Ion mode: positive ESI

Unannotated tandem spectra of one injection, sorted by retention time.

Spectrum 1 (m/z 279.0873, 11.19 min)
strong (>30%): 201.0446 219.0588
medium (5-30%): 197.0079 199.0309 199.9974 201.1052 202.0484 202.0724 203.0811 203.1248 203.2426 203.9897 205.0174 208.9275 209.0824 213.9178 215.0701 217.0209 219.1776 220.9397 225.1600 233.9808 235.1666 236.0336 236.0454 243.0750 244.0879 263.0988

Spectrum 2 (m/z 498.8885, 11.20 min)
strong (>30%): 226.9518
medium (5-30%): 225.0530 225.0621 226.9792 361.0314 362.9308
weak (<5%): 212.1031 216.9147 226.9949 236.9729 245.8825 256.9573 294.9382 295.9496 296.3362 304.9249 333.9183 361.0148 365.1188 370.9181 385.9594 388.9649 453.8762 467.8929 468.8470 485.8171 485.8548 497.2939

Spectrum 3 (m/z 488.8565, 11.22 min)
strong (>30%): 216.9180 226.9492 284.9611 422.8694
medium (5-30%): 198.9553 225.0467 225.0601 239.9941 254.9297 276.9682 288.9122 292.1637 327.0225 340.9590 350.8379 351.0071 352.8910 352.9113 356.9139 361.0338 401.3052 424.9812 425.0222 439.0505 453.3521 457.0656 460.9684 464.2511

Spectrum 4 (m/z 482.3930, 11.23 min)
strong (>30%): 225.0544 226.9535 283.1755 288.9216 387.9859
medium (5-30%): 199.1562 212.9271 224.9052 226.9760 229.2186 262.9102 277.8957 278.8920 284.1732 284.9505 334.9649 344.9886 345.1069 352.9054 362.9925 367.9205 387.3320 408.8969 412.9775 414.9584 425.7895 445.3760 480.4092

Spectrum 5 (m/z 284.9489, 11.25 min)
strong (>30%): 201.0053 209.1644 215.1083 216.9294 216.9668 225.0934 225.1463 226.0867 227.1259 241.9617 246.9567 247.1516 247.2141 250.1786 251.1602 251.1747 252.1874 252.2020 269.1721
medium (5-30%): 221.0148 225.8566 226.1373 227.2390 240.2645 273.3122

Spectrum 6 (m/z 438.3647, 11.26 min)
strong (>30%): 232.9083 239.1491 300.8931
medium (5-30%): 195.0193 195.1219 197.0254 200.9554 236.9046 236.9776 239.2855 263.9363 286.9359 288.9412 296.8977 304.8822 304.9864 305.1308 309.9576 322.8830 338.8057 344.9846 345.0074 367.9822 372.0427 378.9155 388.3207 423.3544 436.2164

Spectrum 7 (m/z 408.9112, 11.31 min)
strong (>30%): 195.1242 204.9615 225.0539 226.9475 272.9471 311.0366 393.2779
medium (5-30%): 195.1420 201.0466 208.9939 214.9309 222.9695 266.8815 266.9516 274.9186 283.8352 285.0132 291.9204 293.8879 298.1519 307.3059 309.9333 328.8906 336.9120 347.9898 358.0543 393.3596 407.3475

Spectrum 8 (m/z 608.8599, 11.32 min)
strong (>30%): 200.9482 226.9555 242.9284 336.9251 361.0266 404.9131 472.9106
medium (5-30%): 198.9596 207.2603 216.9249 220.9380 226.0555 239.0925 249.1772 276.1103 284.9598 316.0919 334.9789 336.9064 357.0296 362.9247 373.8993 430.8489 430.8997 465.4722 472.8921 500.9297 545.7012

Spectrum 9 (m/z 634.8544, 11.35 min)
strong (>30%): 226.9530 362.9207 430.9148
medium (5-30%): 200.9542 225.0531 227.9503 244.9089 258.9600 288.9175 288.9441 293.0356 294.9406 308.9746 317.8389 361.0160 361.0338 362.9342 396.9090 413.2741 420.3110 429.0131 430.9522 431.9188 457.8929 465.2211 498.9221 500.9450 606.9682

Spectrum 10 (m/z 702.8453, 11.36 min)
strong (>30%): 226.9507 430.9125
medium (5-30%): 216.9210 232.9110 242.9230 242.9387 270.9774 361.0308 362.9258 363.9286 498.8895 498.9098 569.3817 609.8784 634.8782 663.9031
weak (<5%): 200.9513 296.0490 296.8672 330.8981 348.8308 362.8671 430.9506 480.8617 502.8606 566.8940 635.8887 678.5588

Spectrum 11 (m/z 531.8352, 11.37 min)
strong (>30%): 225.0536 226.9509 262.9221 336.8052 489.8057
medium (5-30%): 198.9596 203.9765 210.9734 244.9760 256.9574 266.9403 268.9537 288.8059 308.8838 310.9393 311.0365 327.9970 329.8867 330.8079 345.8837 379.0138 381.7874 398.9757 418.9187 430.9167 432.8632 453.7727 490.7921

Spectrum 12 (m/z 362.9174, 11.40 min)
strong (>30%): 226.9509 226.9608
medium (5-30%): 199.0979 203.0506 210.9926 218.9442 225.0199 225.0544 226.0637 226.9253 227.9572 229.0077 247.0361 251.0437 255.1717 263.2379 265.9426 274.8501 275.1217 299.1546 305.9817 314.1897 318.9724 336.9149 360.1952 360.3230 361.1284 361.1603
